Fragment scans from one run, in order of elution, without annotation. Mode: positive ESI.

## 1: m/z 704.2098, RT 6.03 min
223.0628 (103), 250.9702 (34), 266.9989 (78), 281.0502 (111), 297.0869 (36), 341.0178 (126), 355.0701 (354), 371.1011 (383), 373.0892 (32), 429.0909 (109), 431.0881 (50), 445.1155 (158), 669.1650 (29), 704.2077 (999)

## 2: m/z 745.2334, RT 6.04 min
59.0629 (75), 74.0981 (12), 161.0980 (6), 282.0515 (38), 355.1829 (76), 566.0201 (43), 634.0878 (34), 685.1980 (12), 685.2265 (35), 727.5309 (24), 728.2240 (24), 745.2402 (999)

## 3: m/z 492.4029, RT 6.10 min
60.0842 (63), 102.1282 (999), 149.0260 (43), 419.2376 (139), 475.2831 (129)

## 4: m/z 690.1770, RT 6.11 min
281.0492 (54), 283.0460 (101), 299.0793 (50), 355.0702 (73), 356.0705 (82), 357.0677 (267), 358.0683 (121), 359.0662 (114), 372.1017 (60), 373.0981 (159), 374.1015 (64), 375.0987 (99), 431.0876 (67), 690.1800 (999)

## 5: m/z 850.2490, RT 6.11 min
223.0633 (107), 266.9990 (119), 281.0513 (267), 297.0823 (117), 341.0184 (267), 355.0699 (842), 371.1012 (810), 429.0887 (433), 445.1201 (558), 503.1078 (177), 519.1374 (120), 577.1243 (97), 815.2148 (435), 850.2496 (999)

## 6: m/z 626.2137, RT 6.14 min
207.0320 (57), 223.0634 (159), 266.9973 (146), 281.0509 (207), 297.0813 (72), 341.0176 (198), 355.0702 (660), 371.1002 (861), 429.0909 (177), 445.1201 (285), 626.2139 (999)

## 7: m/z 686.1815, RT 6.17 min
207.0322 (79), 223.0636 (160), 266.9999 (91), 281.0521 (326), 297.0818 (143), 341.0186 (79), 355.0707 (753), 371.1011 (498), 373.0822 (44), 429.0889 (207), 669.1543 (40), 686.1824 (999)

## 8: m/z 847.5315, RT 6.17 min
355.0953 (358), 430.0931 (98), 516.2556 (539), 517.2717 (432), 579.5274 (686), 579.5543 (686), 700.4808 (816), 787.5173 (999)

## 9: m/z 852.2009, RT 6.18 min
281.0515 (315), 341.0183 (282), 355.0706 (999), 356.0716 (554), 357.0690 (785), 371.1016 (806), 372.1021 (446), 373.0999 (650), 429.0887 (351), 431.0878 (408), 445.1208 (417), 446.1213 (289), 447.1184 (511), 817.2126 (884)

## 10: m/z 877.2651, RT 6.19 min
281.0509 (11), 359.0505 (17), 433.0648 (9), 433.1133 (8), 541.1261 (125), 547.2175 (112), 569.1978 (16), 579.5467 (9), 730.4046 (41), 730.4345 (15), 730.4463 (22), 814.5320 (31), 817.4611 (142), 877.2572 (999)

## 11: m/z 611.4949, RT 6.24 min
59.0633 (70), 355.0719 (31), 387.1121 (28), 443.1798 (194), 499.2393 (586), 555.3046 (472), 576.4634 (26), 611.4990 (999)

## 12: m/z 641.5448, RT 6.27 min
59.0635 (190), 88.1130 (35), 606.5091 (13), 624.4858 (40), 641.5399 (999)

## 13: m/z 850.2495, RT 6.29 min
223.0638 (28), 266.9984 (35), 281.0511 (86), 297.0826 (33), 341.0194 (82), 355.0692 (351), 371.1009 (262), 429.0875 (147), 445.1201 (181), 503.1046 (51), 519.1373 (48), 577.1265 (30), 815.2120 (121), 850.2499 (999)

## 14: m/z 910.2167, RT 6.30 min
281.0495 (87), 341.0212 (50), 355.0671 (215), 371.1013 (117), 400.9870 (52), 415.0331 (75), 429.0865 (115), 505.0850 (84), 637.0918 (91), 653.1235 (130), 727.1406 (65), 859.1487 (50), 875.1857 (301), 910.2179 (999)

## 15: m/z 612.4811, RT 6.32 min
223.0974 (125), 225.1136 (66), 233.0783 (32), 251.0923 (250), 269.1026 (383), 287.1141 (39), 444.1813 (49), 477.3928 (136), 500.2477 (103), 521.3798 (85), 539.3949 (549), 556.3135 (82), 556.4311 (42), 612.4835 (999)

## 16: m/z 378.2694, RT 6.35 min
83.0881 (39), 86.0982 (29), 100.1138 (618), 149.0228 (76), 162.9472 (86), 256.9669 (25), 264.2672 (113), 279.1006 (52), 279.1579 (78), 284.9725 (52), 369.2672 (198), 369.2922 (45), 369.7624 (45), 378.2711 (999)

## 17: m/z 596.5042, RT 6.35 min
165.0913 (103), 179.1063 (68), 207.0985 (612), 211.0987 (57), 221.1215 (48), 225.1107 (461), 291.1602 (206), 309.1699 (697), 421.3287 (106), 463.3825 (70), 477.3972 (243), 533.4524 (130), 561.4504 (881), 579.4612 (999)

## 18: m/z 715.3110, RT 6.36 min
59.0614 (194), 184.0671 (342), 221.0888 (281), 324.1381 (454), 680.5643 (822), 698.4815 (999)

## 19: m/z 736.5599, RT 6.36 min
264.2746 (5), 294.2770 (18), 469.7964 (9), 516.5090 (61), 516.5441 (10), 517.5132 (6), 534.5221 (68), 535.5216 (6), 579.5325 (11), 696.4685 (14), 707.0252 (55), 707.5194 (15), 736.5608 (999)

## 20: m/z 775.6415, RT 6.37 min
184.0728 (187), 717.5897 (999), 775.6384 (183)

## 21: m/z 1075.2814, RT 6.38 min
281.0529 (28), 297.0819 (29), 355.0716 (101), 371.1012 (159), 372.0952 (37), 372.1117 (45), 429.0939 (38), 445.1209 (123), 446.1128 (39), 520.1496 (38), 669.1427 (26), 739.5773 (39), 740.5827 (40), 1075.2865 (999)

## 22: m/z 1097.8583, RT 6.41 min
556.5058 (41), 680.4977 (137), 739.5702 (999), 740.5818 (90), 1097.8639 (573)

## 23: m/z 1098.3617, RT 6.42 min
556.5024 (52), 680.4987 (166), 681.5002 (61), 739.5726 (958), 740.5750 (509), 1098.3666 (999)

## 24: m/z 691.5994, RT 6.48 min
88.1127 (53), 301.1416 (269), 413.2656 (999), 691.5947 (438)

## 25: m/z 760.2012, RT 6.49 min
223.0641 (45), 266.9987 (49), 281.0525 (76), 297.0835 (24), 341.0173 (83), 355.0703 (359), 371.1008 (440), 429.0883 (135), 445.1207 (150), 579.5359 (24), 760.2004 (999)

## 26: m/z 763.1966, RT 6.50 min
355.0734 (72), 356.0718 (98), 357.0664 (104), 358.0711 (81), 371.1009 (84), 372.1032 (111), 373.0978 (123), 374.1003 (83), 430.0906 (34), 431.0866 (38), 447.1245 (58), 448.1140 (44), 717.5910 (44), 763.1996 (999)

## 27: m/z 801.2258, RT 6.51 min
59.0632 (73), 150.0353 (7), 167.0298 (6), 682.5187 (19), 739.5551 (12), 739.5745 (12), 740.5942 (41), 741.5026 (12), 741.5751 (131), 801.2287 (999)

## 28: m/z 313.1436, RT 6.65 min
91.0550 (825), 149.0237 (999), 205.0805 (266), 205.0879 (178), 313.1482 (665)

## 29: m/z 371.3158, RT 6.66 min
59.0627 (894), 101.0577 (313), 111.0427 (429), 129.0556 (999), 147.0672 (478), 241.1739 (233), 250.9772 (297), 259.1965 (544), 266.9885 (307), 354.1826 (212), 355.0482 (248), 355.0690 (424), 355.0888 (212), 371.3114 (997)

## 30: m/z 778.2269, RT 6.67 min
223.0655 (117), 267.0040 (105), 281.0489 (170), 297.0918 (176), 341.0133 (330), 355.0703 (566), 371.1040 (629), 373.0983 (66), 429.1056 (71), 445.1194 (550), 519.1465 (132), 593.5596 (182), 743.6145 (149), 778.2162 (999)

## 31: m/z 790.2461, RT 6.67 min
237.0813 (126), 281.0536 (64), 297.0782 (51), 341.0144 (54), 355.0722 (181), 371.0879 (87), 371.1075 (182), 429.0943 (141), 445.1212 (129), 503.0959 (105), 503.1155 (35), 741.1981 (102), 755.1864 (65), 790.2452 (999)

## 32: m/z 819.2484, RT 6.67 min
59.0604 (116), 739.5557 (46), 819.2542 (999)

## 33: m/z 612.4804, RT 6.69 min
139.0363 (120), 183.1401 (198), 195.1007 (178), 223.0969 (134), 279.1617 (97), 355.0685 (98), 465.3960 (140), 493.3937 (56), 500.2458 (163), 539.3821 (107), 549.4501 (427), 567.4779 (50), 595.4681 (76), 612.4765 (999)

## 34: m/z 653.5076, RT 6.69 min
59.0622 (10), 653.5027 (999)

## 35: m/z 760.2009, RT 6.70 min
207.0322 (34), 223.0640 (102), 267.0002 (110), 281.0518 (157), 297.0828 (49), 341.0189 (184), 355.0709 (669), 371.1021 (822), 429.0890 (321), 445.1211 (338), 760.2009 (999)

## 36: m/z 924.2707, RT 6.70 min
223.0634 (119), 266.9989 (139), 281.0508 (285), 297.0821 (122), 341.0174 (321), 355.0694 (730), 371.1005 (923), 429.0881 (827), 445.1197 (731), 503.1078 (211), 519.1382 (192), 651.1442 (80), 889.2316 (569), 924.2669 (999)

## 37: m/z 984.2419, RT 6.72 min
281.0476 (33), 341.0147 (39), 355.0663 (116), 371.1019 (68), 429.0896 (72), 489.0580 (65), 503.1048 (35), 579.1130 (50), 637.0848 (63), 653.1304 (34), 711.1071 (51), 949.1821 (116), 949.2176 (60), 984.2339 (999)

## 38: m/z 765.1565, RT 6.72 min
355.0714 (14), 356.0752 (16), 357.0696 (25), 358.0695 (26), 359.0663 (15), 371.1023 (13), 372.1004 (19), 373.1001 (43), 374.0992 (38), 375.0983 (20), 432.0893 (13), 579.5328 (75), 580.5387 (275), 765.1646 (999)

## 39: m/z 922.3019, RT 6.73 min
281.0530 (132), 297.0717 (66), 355.0728 (342), 371.0986 (165), 415.0417 (33), 429.1008 (73), 445.1206 (57), 503.1161 (134), 505.1135 (37), 519.1382 (37), 577.1303 (98), 815.2219 (295), 835.4301 (110), 922.3036 (999)

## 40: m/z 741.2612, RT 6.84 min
59.0628 (71), 281.0501 (12), 282.0586 (9), 355.0658 (7), 356.0744 (9), 413.2516 (8), 557.4987 (7), 558.4994 (11), 558.5194 (21), 682.5058 (56), 708.1793 (33), 724.1865 (22), 724.2268 (8), 741.2530 (999)

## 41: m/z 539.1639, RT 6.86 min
147.0655 (44), 281.0516 (118), 282.0524 (202), 283.0497 (240), 284.0495 (211), 328.9630 (37), 329.9634 (45), 343.0171 (31), 344.0169 (40), 417.0365 (60), 418.0356 (126), 506.1052 (293), 522.1378 (221), 539.1644 (999)

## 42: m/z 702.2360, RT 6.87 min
223.0683 (77), 281.0477 (57), 341.0177 (128), 355.0718 (299), 356.0724 (74), 357.0686 (202), 371.1028 (220), 372.1074 (75), 373.0958 (124), 429.0918 (131), 431.0912 (81), 445.1223 (136), 447.1180 (194), 702.2285 (999)

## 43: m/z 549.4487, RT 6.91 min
139.0389 (32), 195.1038 (22), 223.0969 (121), 237.1573 (18), 271.1159 (18), 279.1662 (26), 317.0998 (36), 377.1286 (27), 489.2529 (82), 492.4157 (41), 493.4064 (447), 549.4513 (999)

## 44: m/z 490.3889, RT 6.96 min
83.0855 (61), 100.1145 (551), 149.0155 (41), 441.2563 (47), 490.3888 (999)

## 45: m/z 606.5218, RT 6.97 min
59.0603 (53), 59.0670 (62), 604.5547 (92), 606.5294 (999)

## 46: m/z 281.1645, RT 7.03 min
149.0241 (619), 150.0266 (843), 151.0288 (999), 205.0852 (43), 206.0881 (108), 207.0912 (186), 281.1676 (333)

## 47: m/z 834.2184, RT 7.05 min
223.0625 (30), 266.9991 (32), 281.0511 (68), 297.0828 (25), 341.0184 (81), 355.0684 (286), 371.1015 (305), 429.0872 (137), 445.1199 (188), 447.1033 (16), 503.1066 (15), 519.1356 (20), 834.2202 (999)

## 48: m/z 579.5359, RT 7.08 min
301.1409 (999), 579.5304 (992)

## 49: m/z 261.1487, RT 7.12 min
98.9739 (999), 99.9771 (159), 139.9978 (94), 141.0024 (141), 141.0100 (94), 158.9895 (150), 159.0291 (200), 159.9997 (50), 160.0345 (334), 201.0549 (225)

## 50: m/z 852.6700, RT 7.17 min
301.1430 (55), 574.5172 (999), 852.6721 (255)

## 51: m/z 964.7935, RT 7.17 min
413.2652 (195), 574.5168 (999), 964.7921 (539)

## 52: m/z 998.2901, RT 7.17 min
223.0636 (66), 266.9989 (86), 281.0513 (238), 297.0830 (70), 341.0180 (219), 355.0699 (485), 371.1007 (657), 415.0378 (59), 429.0881 (515), 445.1196 (539), 503.1073 (364), 519.1389 (140), 963.2497 (494), 998.2872 (999)

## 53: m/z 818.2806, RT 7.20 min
221.0862 (25), 266.9960 (14), 281.0511 (117), 341.0210 (95), 355.0662 (204), 371.1038 (133), 415.0343 (29), 429.0873 (213), 445.1253 (112), 503.0964 (69), 503.1185 (109), 519.1492 (24), 741.1976 (166), 818.2778 (999)

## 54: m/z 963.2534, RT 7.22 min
221.0843 (98), 266.9999 (35), 281.0524 (284), 295.1043 (76), 341.0173 (134), 355.0724 (236), 369.1222 (30), 415.0341 (64), 429.0903 (427), 503.1084 (382), 685.4295 (26), 903.4524 (42), 947.1984 (53), 963.2491 (999)

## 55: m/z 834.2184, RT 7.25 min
223.0639 (51), 266.9991 (49), 281.0516 (112), 297.0826 (33), 341.0189 (125), 355.0708 (344), 371.1019 (427), 429.0893 (199), 445.1211 (283), 447.0999 (25), 503.1079 (31), 519.1398 (41), 834.2201 (999)

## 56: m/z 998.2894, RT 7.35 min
221.0844 (10), 267.0005 (12), 281.0512 (43), 297.0828 (10), 341.0188 (38), 355.0703 (154), 371.0997 (148), 429.0879 (122), 445.1198 (97), 503.1075 (65), 519.1394 (36), 593.1570 (17), 963.2520 (99), 998.2899 (999)

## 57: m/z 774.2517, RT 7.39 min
223.0627 (23), 267.0009 (43), 281.0512 (76), 297.0835 (41), 341.0180 (101), 355.0711 (288), 371.1036 (343), 429.0890 (133), 445.1209 (197), 519.1370 (38), 774.2527 (999)

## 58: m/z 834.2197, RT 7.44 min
223.0627 (26), 266.9998 (26), 281.0514 (50), 297.0836 (17), 341.0207 (45), 355.0706 (185), 371.1017 (194), 415.0361 (8), 429.0898 (72), 445.1186 (95), 447.0965 (12), 503.1120 (12), 834.2192 (999)

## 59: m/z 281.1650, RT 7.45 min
149.0233 (602), 150.0264 (707), 151.0287 (999), 206.0891 (91), 207.0915 (184), 281.1682 (217)

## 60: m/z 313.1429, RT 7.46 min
91.0550 (800), 149.0217 (999), 205.0873 (276), 239.0655 (58), 313.1417 (742)

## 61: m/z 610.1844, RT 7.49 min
147.0655 (41), 221.0843 (189), 266.9990 (172), 281.0513 (210), 326.9669 (38), 355.0703 (906), 371.1014 (37), 400.9850 (118), 415.0375 (88), 489.0569 (47), 577.1256 (50), 610.1837 (999)

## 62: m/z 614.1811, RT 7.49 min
221.0838 (20), 223.0822 (32), 268.9974 (33), 283.0479 (37), 355.0708 (32), 356.0700 (46), 357.0670 (182), 358.0680 (80), 359.0664 (110), 402.9843 (16), 404.9771 (24), 419.0313 (17), 581.1274 (22), 614.1810 (999)

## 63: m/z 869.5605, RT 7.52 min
601.5190 (48), 725.5083 (106), 784.5822 (618), 869.5598 (999)

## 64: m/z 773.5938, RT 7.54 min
111.0927 (49), 184.0727 (146), 601.5153 (74), 725.5109 (121), 762.5983 (999), 763.5977 (126), 773.5974 (138)

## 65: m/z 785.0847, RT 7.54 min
146.9815 (209), 455.2532 (53), 579.5356 (257), 580.5371 (199), 601.5151 (678), 602.5165 (478), 725.5085 (967), 726.5110 (999), 785.0847 (699)

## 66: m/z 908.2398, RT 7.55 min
223.0650 (19), 266.9978 (27), 281.0515 (66), 297.0823 (23), 341.0187 (78), 355.0689 (244), 371.1011 (270), 429.0863 (132), 445.1199 (183), 503.1045 (20), 519.1383 (36), 908.2398 (999)

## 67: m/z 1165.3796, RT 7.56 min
725.5070 (65), 784.5817 (999), 785.5715 (66), 1165.3774 (638)

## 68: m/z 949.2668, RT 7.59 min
59.0647 (94), 286.2267 (95), 664.4348 (73), 670.4677 (292), 685.4443 (196), 725.5024 (530), 725.5386 (227), 763.5801 (156), 784.5651 (552), 784.5963 (158), 784.6220 (79), 785.5435 (79), 785.5829 (999), 931.7413 (344)

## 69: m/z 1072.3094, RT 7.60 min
267.0003 (48), 281.0522 (145), 297.0828 (43), 341.0193 (133), 355.0710 (390), 371.1021 (444), 429.0897 (333), 445.1210 (372), 503.1092 (198), 519.1397 (91), 577.1271 (64), 1021.2407 (40), 1037.2726 (381), 1072.3081 (999)

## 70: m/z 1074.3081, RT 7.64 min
355.0706 (210), 356.0715 (105), 357.0690 (101), 371.1020 (230), 372.1028 (109), 373.1000 (106), 429.0891 (141), 430.0905 (81), 431.0875 (88), 445.1205 (148), 446.1222 (85), 447.1189 (101), 1039.2701 (309), 1074.3055 (999)

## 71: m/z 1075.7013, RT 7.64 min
355.0707 (392), 356.0704 (308), 357.0685 (337), 371.1002 (362), 372.1021 (249), 373.0984 (300), 429.0885 (175), 431.0864 (214), 445.1219 (173), 447.1172 (212), 685.4354 (999), 1040.2731 (293), 1041.2588 (610), 1075.7161 (870)

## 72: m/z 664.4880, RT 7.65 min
383.1393 (42), 384.1425 (42), 439.2015 (100), 440.2060 (159), 495.2654 (283), 496.2683 (597), 551.3281 (187), 552.3310 (717), 607.3916 (130), 608.3942 (999)

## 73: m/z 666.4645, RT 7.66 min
384.1474 (20), 440.1964 (25), 441.2131 (45), 442.2058 (32), 496.2593 (52), 497.2729 (139), 498.2763 (164), 552.3303 (23), 553.3244 (32), 553.3416 (75), 554.3346 (168), 609.3954 (89), 610.4031 (380), 666.4603 (999)

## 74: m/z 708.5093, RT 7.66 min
495.2647 (82), 551.3239 (73), 607.3837 (126), 607.4061 (40), 663.4535 (333), 708.5078 (999)

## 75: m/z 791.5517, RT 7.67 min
87.0571 (107), 129.1018 (468), 685.4390 (51), 791.5416 (999)

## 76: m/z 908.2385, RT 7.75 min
223.0634 (32), 266.9992 (45), 281.0508 (116), 297.0818 (44), 341.0181 (120), 355.0703 (342), 371.1015 (415), 429.0889 (192), 445.1202 (288), 503.1069 (44), 519.1383 (60), 521.1180 (19), 908.2379 (999)

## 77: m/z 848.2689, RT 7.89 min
221.0833 (15), 223.0593 (17), 266.9988 (23), 281.0506 (35), 281.0643 (12), 297.0846 (33), 341.0175 (76), 355.0705 (241), 371.1033 (274), 429.0897 (121), 445.1194 (192), 503.1011 (15), 519.1417 (50), 848.2701 (999)

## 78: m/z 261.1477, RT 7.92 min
59.0615 (122), 88.1137 (298), 98.9759 (999), 99.9966 (238), 101.0941 (160), 151.0802 (98)

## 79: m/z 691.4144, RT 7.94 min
301.1414 (295), 413.2648 (999), 691.4203 (235)

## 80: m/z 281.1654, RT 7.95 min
123.0336 (56), 149.0231 (543), 150.0266 (792), 151.0278 (999), 206.0877 (93), 207.0881 (206), 281.1633 (209)

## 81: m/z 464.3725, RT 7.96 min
74.0975 (935), 282.0477 (46), 341.0278 (406), 343.0228 (484), 382.4083 (81), 429.0974 (228), 431.0782 (114), 436.4501 (172), 447.0984 (523), 447.1216 (175), 464.3691 (999)

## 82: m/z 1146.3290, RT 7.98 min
221.0841 (31), 266.9992 (37), 281.0511 (102), 341.0178 (102), 355.0697 (285), 371.1010 (317), 429.0882 (289), 445.1200 (274), 503.1070 (134), 519.1381 (67), 577.1256 (37), 1095.2551 (38), 1111.2889 (352), 1146.3250 (999)

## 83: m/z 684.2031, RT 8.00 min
147.0652 (65), 207.0320 (117), 221.0842 (215), 266.9990 (101), 281.0515 (150), 295.1031 (62), 324.9873 (38), 341.0178 (499), 355.0703 (466), 400.9850 (104), 429.0884 (893), 475.0030 (38), 489.0547 (51), 684.2018 (999)

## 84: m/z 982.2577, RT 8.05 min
267.0018 (12), 281.0479 (27), 297.0839 (14), 341.0198 (39), 355.0701 (124), 371.1013 (155), 415.0401 (8), 429.0887 (61), 445.1208 (97), 503.1033 (16), 519.1430 (21), 595.1406 (8), 922.4598 (10), 982.2532 (999)

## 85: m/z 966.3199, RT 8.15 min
221.0840 (14), 281.0519 (34), 341.0191 (49), 355.0701 (141), 371.1013 (108), 429.0882 (166), 445.1238 (78), 503.1069 (28), 519.1380 (27), 651.1517 (13), 686.4257 (12), 784.5753 (16), 889.2327 (121), 966.3167 (999)

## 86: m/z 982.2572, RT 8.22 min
223.0621 (19), 266.9987 (29), 281.0508 (73), 297.0824 (30), 341.0179 (77), 355.0699 (233), 371.1014 (309), 429.0890 (141), 445.1201 (227), 503.1071 (35), 519.1384 (52), 982.2570 (999)

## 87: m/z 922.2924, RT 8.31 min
223.0673 (33), 266.9995 (45), 281.0499 (62), 297.0764 (19), 341.0202 (71), 355.0714 (253), 371.1010 (236), 415.0479 (11), 429.0860 (117), 445.1205 (153), 503.1005 (16), 519.1412 (35), 922.2911 (999)

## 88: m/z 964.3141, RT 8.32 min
281.0519 (145), 282.0527 (70), 301.1512 (71), 355.0659 (129), 356.0634 (81), 429.0907 (95), 430.0917 (246), 504.1003 (174), 685.4218 (290), 685.4556 (264), 686.4383 (999), 947.2638 (155), 947.2903 (166), 964.3123 (377)

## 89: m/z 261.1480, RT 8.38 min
88.1116 (57), 98.9780 (999), 141.0095 (72), 158.9998 (532), 201.0598 (256), 226.1467 (181), 242.9667 (282)

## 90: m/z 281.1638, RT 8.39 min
149.0237 (551), 150.0260 (801), 151.0284 (999), 205.0859 (40), 206.0900 (92), 207.0915 (235), 281.1649 (329)

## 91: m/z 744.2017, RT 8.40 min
207.0355 (36), 221.0807 (58), 281.0533 (151), 326.9672 (18), 341.0097 (44), 355.0712 (100), 415.0452 (27), 415.0540 (26), 429.0826 (75), 429.0982 (55), 503.1019 (105), 505.0958 (18), 709.5041 (22), 744.1997 (999)

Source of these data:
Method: QTOF positive mode
Material: lipid standards
Run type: standard
Title: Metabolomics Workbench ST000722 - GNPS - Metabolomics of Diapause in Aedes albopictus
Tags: Metabolomics Workbench, ST000722, MS analysis
